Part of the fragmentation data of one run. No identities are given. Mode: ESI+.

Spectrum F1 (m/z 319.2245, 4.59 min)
57.0705 / 19, 60.0451 / 20, 63.9021 / 18, 69.0705 / 23, 81.0704 / 31, 95.0860 / 41, 103.9526 / 18, 107.0859 / 28, 121.1013 / 24, 122.8832 / 19,
145.1013 / 26, 147.1161 / 19, 244.1766 / 22, 319.2239 / 1000

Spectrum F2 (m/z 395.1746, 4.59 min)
57.0706 / 30, 98.0968 / 1000, 99.1000 / 39, 182.1538 / 166, 311.1167 / 506, 312.1206 / 43

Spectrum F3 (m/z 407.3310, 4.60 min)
81.0704 / 519, 93.0703 / 295, 95.0860 / 566, 105.0702 / 269, 107.0855 / 521, 109.1014 / 467, 119.0858 / 541, 121.1011 / 489, 133.1013 / 510, 135.1171 / 287,
145.1011 / 539, 147.1167 / 298, 159.1167 / 304, 161.1327 / 240, 163.1483 / 257, 171.1166 / 289, 173.1323 / 391, 187.1480 / 1000, 189.1639 / 241, 213.1634 / 428,
215.1792 / 279, 407.3325 / 247

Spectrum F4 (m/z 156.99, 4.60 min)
53.9398 / 20, 72.9376 / 26, 74.9381 / 305, 78.9975 / 157, 92.9485 / 90, 97.0079 / 280, 102.0915 / 22, 106.9922 / 870, 110.0716 / 23, 113.9637 / 25,
115.9642 / 1000, 125.0026 / 929, 126.9554 / 34, 133.9746 / 169

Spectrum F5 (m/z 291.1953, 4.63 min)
55.0185 / 108, 57.0342 / 222, 67.0548 / 109, 69.0705 / 101, 79.0547 / 187, 81.0703 / 189, 91.0545 / 104, 93.0703 / 148, 95.0857 / 191, 105.0701 / 158,
107.0859 / 205, 109.0650 / 481, 119.0857 / 124, 121.1013 / 100, 131.0858 / 194, 135.0804 / 1000, 143.0857 / 105, 145.1011 / 134, 149.0963 / 151, 161.0970 / 81,
273.1845 / 58, 291.1945 / 93

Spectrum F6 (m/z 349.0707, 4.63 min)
64.0403 / 183, 69.0705 / 24, 81.0702 / 27, 93.0705 / 32, 107.0857 / 30, 131.0857 / 28, 217.0647 / 263, 245.0596 / 122, 247.0753 / 251, 263.0703 / 73,
275.0701 / 1000, 276.0730 / 76, 277.0865 / 50, 291.0649 / 296, 303.0650 / 190, 304.0717 / 28, 305.0808 / 302, 306.0850 / 26, 319.0598 / 889, 320.0643 / 123,
331.0598 / 160, 349.0703 / 953

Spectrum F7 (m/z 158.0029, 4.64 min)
55.9351 / 142, 63.0028 / 22, 74.9381 / 98, 76.9335 / 44, 78.9975 / 203, 88.9689 / 22, 90.9481 / 36, 92.9485 / 31, 97.0080 / 307, 102.0916 / 37,
106.9922 / 994, 107.9508 / 25, 115.9643 / 241, 117.9597 / 144, 125.0026 / 1000, 128.9508 / 172, 133.9746 / 47, 135.9453 / 87, 135.9699 / 23, 146.9612 / 48,
153.9557 / 26, 158.0030 / 23

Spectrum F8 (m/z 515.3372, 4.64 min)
81.0704 / 370, 95.0857 / 450, 105.0699 / 311, 107.0857 / 339, 119.0856 / 378, 121.1014 / 424, 133.1011 / 555, 145.1013 / 463, 159.1173 / 425, 171.1377 / 380,
173.1325 / 424, 175.1482 / 294, 185.1321 / 356, 187.1482 / 680, 189.1636 / 355, 201.1638 / 535, 203.1428 / 707, 203.1792 / 605, 215.1797 / 243, 219.1014 / 1000,
453.2999 / 595, 455.2780 / 373

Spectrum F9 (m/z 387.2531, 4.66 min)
81.0704 / 294, 93.0703 / 336, 95.0859 / 738, 107.0858 / 627, 109.1015 / 329, 119.0856 / 548, 121.0652 / 330, 121.1013 / 358, 123.0805 / 321, 133.1012 / 362,
135.0804 / 699, 145.1014 / 673, 147.0804 / 1000, 147.1172 / 317, 151.0755 / 653, 161.0961 / 355, 163.1480 / 462, 187.1480 / 399, 201.1642 / 363, 203.1793 / 583,
227.1422 / 302, 323.2367 / 440

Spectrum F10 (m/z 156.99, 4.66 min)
72.9376 / 20, 74.9381 / 299, 78.9975 / 157, 92.9485 / 104, 97.0080 / 271, 102.0917 / 21, 106.9922 / 823, 110.0715 / 24, 113.9639 / 28, 115.9643 / 1000,
125.0026 / 860, 126.9556 / 31, 133.9747 / 164, 142.0776 / 21

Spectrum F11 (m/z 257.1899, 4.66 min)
64.0280 / 274, 93.0701 / 145, 95.0861 / 159, 107.0860 / 140, 109.1011 / 170, 119.0856 / 179, 121.1013 / 1000, 131.0855 / 125, 135.0805 / 239, 143.0855 / 170,
145.1012 / 244, 157.1012 / 257, 159.1169 / 187, 171.1164 / 142, 173.1324 / 272, 183.1165 / 177, 197.1315 / 163, 199.1481 / 479, 213.1636 / 162, 215.1785 / 123,
239.1796 / 207, 257.1897 / 607

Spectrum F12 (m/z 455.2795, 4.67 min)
81.0703 / 76, 95.0860 / 286, 107.0857 / 246, 109.1013 / 151, 119.0859 / 184, 121.1015 / 123, 133.1010 / 183, 145.1008 / 223, 147.1165 / 213, 161.0966 / 113,
161.1325 / 102, 173.0957 / 102, 175.1117 / 206, 189.1638 / 85, 201.1638 / 171, 203.1795 / 483, 219.1015 / 1000, 220.1048 / 106, 221.1170 / 309, 241.1952 / 133,
409.2737 / 147, 455.2764 / 132

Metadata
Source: Euphorbiaceae
MS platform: Q-Exactive Plus
Preparation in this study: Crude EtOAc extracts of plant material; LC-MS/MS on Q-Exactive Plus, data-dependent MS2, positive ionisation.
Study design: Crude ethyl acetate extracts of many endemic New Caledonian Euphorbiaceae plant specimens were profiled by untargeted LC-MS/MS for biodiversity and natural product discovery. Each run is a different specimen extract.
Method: Q-Exactive Plus, ddMS2, positive mode
Extract: ethyl acetate
Setting: New Caledonia
Material: plant crude extract
Project: New Caledonian Euphorbiaceae part2
Accession: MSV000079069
